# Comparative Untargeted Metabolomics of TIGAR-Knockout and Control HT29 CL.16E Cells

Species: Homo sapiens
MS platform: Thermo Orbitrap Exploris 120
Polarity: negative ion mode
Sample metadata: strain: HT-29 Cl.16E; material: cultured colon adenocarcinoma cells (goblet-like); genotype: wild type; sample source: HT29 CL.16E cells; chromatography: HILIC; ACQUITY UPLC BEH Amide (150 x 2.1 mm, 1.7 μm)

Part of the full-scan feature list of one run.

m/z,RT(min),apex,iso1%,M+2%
333.0916,1.02,1.3e7,18,4
242.1762,1.02,1.0e7,15,-
374.2444,1.02,2.2e7,24,3
509.2885,1.02,1.2e7,28,4
183.0663,1.02,2.3e8,10,1
139.0765,1.02,1.5e7,9,-
185.1547,1.02,1.0e7,12,-
325.1844,1.02,7.9e6,-,-
119.9761,1.03,1.4e8,3,2
280.2647,1.03,4.8e7,19,2
283.2643,1.03,2.4e7,19,2
339.1993,1.03,9.3e6,22,6
281.2487,1.03,7.9e6,19,-
94.9806,1.03,1.4e7,-,-
255.2330,1.04,1.6e7,17,2
379.0616,1.04,9.6e6,21,56
414.2129,1.04,8.9e6,22,3
79.9573,1.04,7.1e6,-,-
119.9761,1.04,1.7e8,2,4
184.9612,1.05,9.0e6,5,-
171.1391,1.06,1.7e7,12,-
119.9761,1.09,5.3e7,-,-
122.9758,1.10,6.2e6,-,-
157.1234,1.11,2.3e7,10,-
296.2596,1.11,6.7e6,18,-
166.0180,1.11,9.1e6,5,5
122.9758,1.12,6.7e6,-,-
184.9612,1.14,9.0e6,-,-
125.0164,1.18,9.4e6,-,-
182.9642,1.19,2.7e7,-,-
184.9612,1.19,9.0e6,-,-
135.9451,1.27,1.2e7,-,-
122.9758,1.27,1.2e7,-,-
226.0277,1.27,7.7e6,11,32
481.1633,1.30,8.4e6,28,29
135.9451,1.31,1.2e7,-,-
122.9758,1.34,1.8e7,2,6
240.0433,1.37,1.5e7,27,32
481.1632,1.38,6.5e7,27,31
329.1906,1.38,1.3e7,17,5
479.1477,1.38,6.2e6,25,34
307.1123,1.38,1.0e7,17,4
411.1576,1.38,9.7e6,20,32
495.1425,1.38,6.3e6,26,30
720.4975,1.39,2.1e7,45,-
746.5132,1.39,2.0e7,47,-
722.5139,1.39,1.0e7,54,8
748.5293,1.39,9.5e6,49,16
762.5081,1.39,6.8e6,43,-
714.5080,1.39,7.0e6,38,-
885.5498,1.39,6.8e6,54,-
883.5345,1.39,6.5e6,54,-
242.1762,1.39,1.3e7,13,-
122.9758,1.50,1.3e7,-,-
122.9759,1.51,1.1e7,-,-
135.9451,1.57,7.0e6,-,-
792.5318,1.72,7.7e6,44,28
129.0557,1.89,6.8e6,-,-
129.0557,1.95,6.7e6,-,-
135.9451,2.18,8.1e6,-,-
766.5163,2.21,6.7e6,-,-
135.9451,2.26,8.1e6,-,-
119.9761,2.34,7.6e6,-,-
135.9451,2.41,8.3e6,-,-
153.9816,2.43,7.3e6,3,-
135.9451,2.43,8.4e6,-,-
135.9451,2.53,8.2e6,4,-
122.9758,2.57,1.3e7,-,-
135.9451,2.59,7.9e6,-,-
122.9758,2.63,2.5e7,-,-
122.9758,2.65,2.7e7,-,-
213.0172,2.71,9.2e6,-,-
122.9758,2.71,3.4e7,3,-
213.0171,2.73,8.6e6,-,-
122.9758,2.75,3.2e7,-,-
122.9758,2.76,3.4e7,-,-
122.9758,2.78,3.0e7,-,-
122.9758,2.79,2.8e7,-,-
122.9758,2.91,1.5e7,-,-
122.9758,2.92,1.5e7,-,-
122.9758,2.95,1.4e7,-,-
792.5316,2.99,1.3e7,45,24
282.0499,3.01,1.3e7,-,-
766.5161,3.02,1.6e7,42,30
213.0172,3.04,6.8e6,-,-
224.0677,3.17,6.7e6,9,-
137.9867,3.19,8.5e6,3,6
528.2732,3.22,8.5e6,28,3
506.2888,3.22,6.7e6,28,5
526.2575,3.24,6.9e6,29,-
98.0247,3.43,1.2e7,4,-
221.0123,3.49,1.3e7,-,-
224.0677,3.50,7.5e7,11,1
225.0517,3.50,4.9e7,10,-
256.0398,3.50,4.7e7,9,5
305.0562,3.50,4.2e7,9,3
286.0504,3.50,3.0e7,10,5
241.1194,3.50,2.0e7,11,-
227.0673,3.50,2.0e7,9,-
597.3046,3.50,1.7e7,32,-
488.0913,3.50,1.7e7,20,7
257.0238,3.50,1.2e7,10,-
261.0551,3.50,1.2e7,11,-
272.0347,3.50,9.5e6,-,-
259.0394,3.50,8.8e6,11,-
180.0778,3.50,8.6e6,9,-
71.0138,3.50,6.8e6,-,-
243.0445,3.50,6.5e6,15,-
89.0244,3.50,2.9e8,3,1
273.0663,3.50,3.5e7,9,7
258.0554,3.50,3.2e7,8,4
210.0173,3.50,2.4e7,7,-
330.0766,3.50,1.5e7,10,-
274.0504,3.50,1.4e7,10,-
306.0402,3.50,1.3e7,13,23
532.0813,3.50,1.3e7,15,8
276.0660,3.50,1.1e7,10,-
526.1653,3.50,9.8e6,27,-
226.0833,3.50,9.1e6,11,-
307.1123,3.50,8.7e6,19,5
338.0123,3.50,7.8e6,-,-
491.0910,3.50,7.3e6,16,-
201.0881,3.50,7.0e6,10,19
288.0296,3.50,6.9e6,-,-
242.0783,3.50,6.8e6,-,-
275.0344,3.50,6.4e6,8,-
187.0419,3.50,6.2e6,-,-
330.0402,3.50,6.8e7,11,5
271.0572,3.50,5.6e7,12,2
253.0466,3.50,1.4e7,11,-
334.0529,3.50,1.1e7,10,-
535.0809,3.50,8.8e6,19,7
202.0788,3.50,7.4e6,18,-
329.0926,3.50,6.6e6,16,-
344.0551,3.50,6.4e6,16,-
86.0247,3.51,7.3e6,-,-
89.0244,3.51,2.5e8,4,1
146.0822,3.51,8.2e6,7,-
218.1033,3.52,5.2e8,10,1
88.0404,3.52,6.5e7,3,-
437.2137,3.52,2.5e7,19,2
101.0244,3.52,6.4e6,8,-
121.0295,3.52,9.0e6,-,-
372.1059,3.53,4.6e7,14,3
78.9590,3.53,1.1e7,-,-
112.0404,3.53,6.8e6,-,-
165.0193,3.53,1.6e7,7,-
121.0297,3.53,1.0e7,6,-
152.9958,3.54,2.9e8,3,1
328.9810,3.54,8.8e6,7,-
556.3259,3.54,9.0e6,29,-
462.0585,3.54,7.4e6,15,5
112.0404,3.54,6.1e6,-,-
273.0664,3.57,7.6e6,9,6
94.9806,3.58,1.2e7,-,-
211.0013,3.60,4.5e7,5,1
146.0459,3.61,3.0e7,4,1
116.0353,3.61,7.7e6,5,-
184.9612,3.61,1.6e7,-,-
94.9806,3.61,1.3e7,1,-
135.0299,3.63,1.9e7,-,-
128.0354,3.65,6.8e7,-,-
135.0300,3.65,6.6e7,4,1
273.0664,3.65,9.7e6,-,-
237.0915,3.65,7.4e6,-,-
75.0088,3.65,6.8e6,-,-
162.0561,3.66,3.7e7,10,1
261.0287,3.66,9.7e6,-,-
198.0328,3.66,5.2e8,10,35
128.0354,3.67,3.6e8,4,1
129.0387,3.67,2.0e7,3,-
279.0599,3.67,8.2e6,16,-
72.0091,3.67,8.1e6,-,-
181.0062,3.67,5.0e7,11,36
225.0882,3.67,8.2e6,-,-
202.0788,3.67,7.2e6,17,-
301.0566,3.68,1.1e7,12,-
201.0332,3.68,1.8e7,4,-
94.9806,3.69,1.2e7,-,-
276.0661,3.69,1.0e7,8,-
184.9613,3.70,1.7e7,-,-
135.0300,3.71,8.5e6,-,-
128.0354,3.72,6.4e6,-,-
184.9612,3.73,1.8e7,-,-
289.0614,3.74,1.3e7,10,5
515.1024,3.75,4.5e7,20,9
224.0677,3.75,2.7e7,9,-
306.0403,3.75,5.2e7,9,4
184.9612,3.75,1.7e7,-,-
225.0518,3.76,1.7e7,-,-
516.0865,3.78,8.5e6,16,7
94.9806,3.82,1.5e7,-,-
76.9700,3.83,6.4e6,-,-
330.0403,3.86,5.5e7,12,1
307.0243,3.86,1.1e7,9,4
271.0572,3.87,4.2e7,11,-
518.1020,3.88,2.3e7,18,8
76.9700,3.88,6.3e6,-,-
94.9806,3.89,1.4e7,-,-
182.9642,3.92,5.2e7,-,-
184.9612,3.92,1.8e7,-,-
94.9806,3.93,1.6e7,-,-
76.9700,3.93,6.6e6,-,-
76.9700,3.96,6.2e6,-,-
94.9806,4.01,1.5e7,-,-
227.0674,4.02,6.2e6,10,2
305.0449,4.02,1.2e8,11,4
253.0466,4.02,1.5e7,12,-
164.0717,4.02,8.5e6,9,-
94.9806,4.03,1.6e7,-,-
309.0399,4.03,6.7e6,-,-
124.0074,4.04,1.4e8,2,-
387.1074,4.06,2.3e7,13,5
124.0074,4.07,2.0e8,2,5
499.0511,4.07,1.5e7,10,18
249.0220,4.07,1.3e7,5,-
374.0362,4.07,6.8e6,7,15
256.0939,4.07,6.3e6,11,-
624.0660,4.07,6.3e6,16,25
164.0717,4.07,6.9e6,-,-
198.0327,4.07,6.1e6,-,-
749.0806,4.08,7.2e6,18,27
94.9806,4.08,1.5e7,-,-
124.0074,4.11,1.0e8,-,-
94.9806,4.12,1.5e7,-,-
76.9700,4.12,6.2e6,-,-
298.0700,4.13,7.4e6,13,36
269.0546,4.18,6.6e6,9,33
182.9641,4.18,5.0e7,3,-
124.0074,4.18,3.5e7,-,-
233.0779,4.18,8.5e6,10,-
143.0462,4.18,8.3e6,6,2
94.9806,4.19,1.5e7,-,-
245.0432,4.19,3.4e7,7,2
124.0074,4.20,4.1e7,-,-
320.0559,4.20,4.1e7,11,5
304.0610,4.20,2.4e7,12,4
358.0920,4.20,1.2e7,11,-
124.0074,4.21,4.2e7,2,5
145.0143,4.22,1.7e7,-,-
101.0244,4.23,1.9e7,-,-
145.0143,4.23,2.2e7,6,1
101.0244,4.24,2.3e7,5,1
94.9806,4.24,1.4e7,-,-
94.9806,4.27,1.5e7,-,-
76.9700,4.27,6.4e6,-,-
145.0143,4.29,1.6e7,-,-
101.0244,4.31,2.3e7,5,1
145.0143,4.31,2.1e7,5,1
94.9806,4.32,1.5e7,1,-
94.9806,4.38,1.5e7,-,-
94.9806,4.41,1.5e7,-,-
94.9806,4.43,1.5e7,-,-
94.9806,4.45,1.6e7,-,-
562.0920,4.47,7.7e6,24,8
302.0453,4.47,1.6e7,11,4
117.0194,4.49,7.9e6,5,1
94.9806,4.50,1.6e7,-,-
336.0508,4.55,1.1e7,11,-
188.0564,4.55,7.4e6,7,1
94.9806,4.61,1.8e7,-,-
308.0988,4.61,9.8e6,15,2
76.9700,4.61,7.0e6,-,-
119.0170,4.61,6.1e6,-,-
565.0917,4.63,1.4e7,21,8
174.0408,4.67,6.5e7,7,1
114.0197,4.67,6.1e6,4,-
76.9700,4.72,7.0e6,-,-
302.0453,4.78,1.6e7,11,4
94.9806,4.79,1.7e7,-,-
76.9700,4.79,7.0e6,-,-
534.0970,4.79,1.4e7,20,8
133.0143,4.81,1.2e7,17,-
115.0037,4.82,1.7e7,-,-
254.9912,4.84,6.1e6,7,-
115.0037,4.85,2.2e7,5,1
76.9700,4.85,6.3e6,-,-
133.0143,4.86,8.1e7,5,1
115.0038,4.86,2.2e7,5,1
267.0722,4.90,6.9e6,10,2
76.9700,4.91,7.4e6,-,-
94.9806,4.92,1.6e7,-,-
537.0967,4.94,6.9e6,21,7
378.0971,4.94,1.2e7,13,5
94.9806,4.95,1.8e7,-,-
94.9806,4.96,1.8e7,-,-
76.9700,4.96,7.3e6,-,-
184.9612,4.96,1.4e7,-,-
119.0170,4.96,6.2e6,-,-
76.9700,4.98,7.3e6,-,-
94.9806,5.00,1.8e7,-,-
129.0193,5.00,1.1e7,-,-
85.0295,5.00,8.0e6,-,-
129.0194,5.01,1.9e7,5,1
173.0091,5.01,1.4e7,7,1
85.0295,5.01,1.3e7,5,-
76.9700,5.03,6.6e6,-,-
114.0561,5.03,1.8e7,6,-
114.0561,5.04,1.9e7,6,1
132.0303,5.05,1.4e7,5,1
175.0360,5.05,7.8e6,7,2
76.9700,5.05,7.4e6,-,-
128.0353,5.06,2.2e7,-,-
315.0811,5.07,9.1e6,13,-
146.0459,5.08,1.5e8,0,1
128.0353,5.08,2.9e7,6,1
306.0766,5.08,1.7e7,12,4
102.0561,5.08,1.8e7,5,1
147.0492,5.08,8.2e6,2,-
76.9700,5.10,7.2e6,-,-
563.1236,5.10,6.2e7,21,8
304.0610,5.10,1.5e7,11,5
162.9579,5.10,7.3e6,-,-
184.9612,5.11,1.5e7,-,-
337.0348,5.13,3.1e7,10,2
76.9700,5.13,7.4e6,-,-
254.9912,5.13,6.6e6,8,-
94.9806,5.13,2.1e7,-,-
119.0170,5.14,6.6e6,-,-
302.5336,5.14,3.0e7,20,-
184.9612,5.14,1.6e7,-,-
606.0742,5.15,5.6e8,20,5
684.0516,5.15,7.3e6,22,-
325.0348,5.15,2.7e7,10,5
628.0562,5.15,9.9e6,19,6
94.9806,5.16,2.2e7,-,-
76.9700,5.16,8.6e6,-,-
162.9579,5.16,7.1e6,-,-
182.9641,5.18,4.8e7,4,33
76.9700,5.18,8.3e6,-,-
304.0610,5.19,1.4e7,-,-
88.9880,5.19,6.5e6,2,-
563.1237,5.21,1.7e7,19,6
94.9806,5.23,1.8e7,-,-
76.9700,5.23,7.5e6,-,-
303.0835,5.23,6.3e6,12,-
132.0303,5.24,1.5e7,4,1
474.0588,5.24,7.5e6,14,4
168.9908,5.25,9.9e6,3,-
566.1233,5.25,2.1e7,21,7
96.9601,5.26,6.6e7,-,-
94.9806,5.26,1.9e7,-,-
184.9612,5.26,1.4e7,-,-
402.0278,5.26,1.3e7,9,8
162.9579,5.26,7.6e6,-,-
96.9601,5.27,9.6e7,-,-
321.0875,5.27,1.8e7,12,4
613.1399,5.28,2.1e7,21,5
96.9601,5.28,1.1e8,-,-
94.9806,5.29,1.7e7,-,-
174.9374,5.29,2.4e7,-,-
252.9148,5.29,9.8e6,-,-
96.9601,5.30,1.5e8,0,5
194.9275,5.30,4.0e7,-,-
88.0404,5.31,2.1e7,-,-
94.9806,5.31,1.6e7,-,-
353.0766,5.32,8.9e6,12,5
377.1131,5.33,2.1e7,14,5
88.0404,5.33,2.1e7,-,-
411.0112,5.33,6.6e7,9,5
96.9601,5.33,4.1e7,-,-
565.0477,5.33,1.4e8,17,5
313.0443,5.34,1.6e8,9,2
119.0170,5.34,6.6e6,-,-
627.0957,5.34,3.4e7,18,5
94.9806,5.34,1.8e7,-,-
76.9700,5.34,7.6e6,-,-
609.0815,5.35,8.4e6,23,8
483.0421,5.35,6.7e6,15,3
182.9641,5.35,4.7e7,3,36
94.9806,5.35,1.9e7,-,-
391.0210,5.36,1.1e7,5,4
76.9700,5.36,7.6e6,-,-
119.0170,5.36,6.6e6,-,-
78.9590,5.36,8.8e6,-,-
131.0462,5.37,8.5e6,7,-
210.0285,5.37,7.1e6,-,-
130.0510,5.38,6.8e6,8,9
78.9590,5.38,3.2e7,-,-
581.0866,5.38,1.1e7,22,6
76.9700,5.39,7.2e6,-,-
88.0404,5.41,6.4e7,3,-
78.9590,5.41,5.9e7,-,-
130.0622,5.41,8.5e6,5,-
78.9590,5.41,6.2e7,-,-
96.9696,5.41,2.3e7,-,-
552.1338,5.42,6.2e6,14,4
210.0285,5.42,4.3e7,4,-
289.9949,5.42,1.4e7,4,2
192.0179,5.42,7.8e6,-,-
421.0639,5.42,5.3e7,8,2
763.1695,5.42,6.8e6,20,7
78.9590,5.43,7.5e7,-,-
632.1000,5.43,2.1e7,13,4
112.0517,5.43,6.3e6,6,-
78.9591,5.44,5.6e7,-,-
96.9696,5.44,2.4e7,-,-
354.0606,5.45,7.4e7,11,4
76.9700,5.46,6.7e6,-,-
119.0170,5.46,6.1e6,-,-
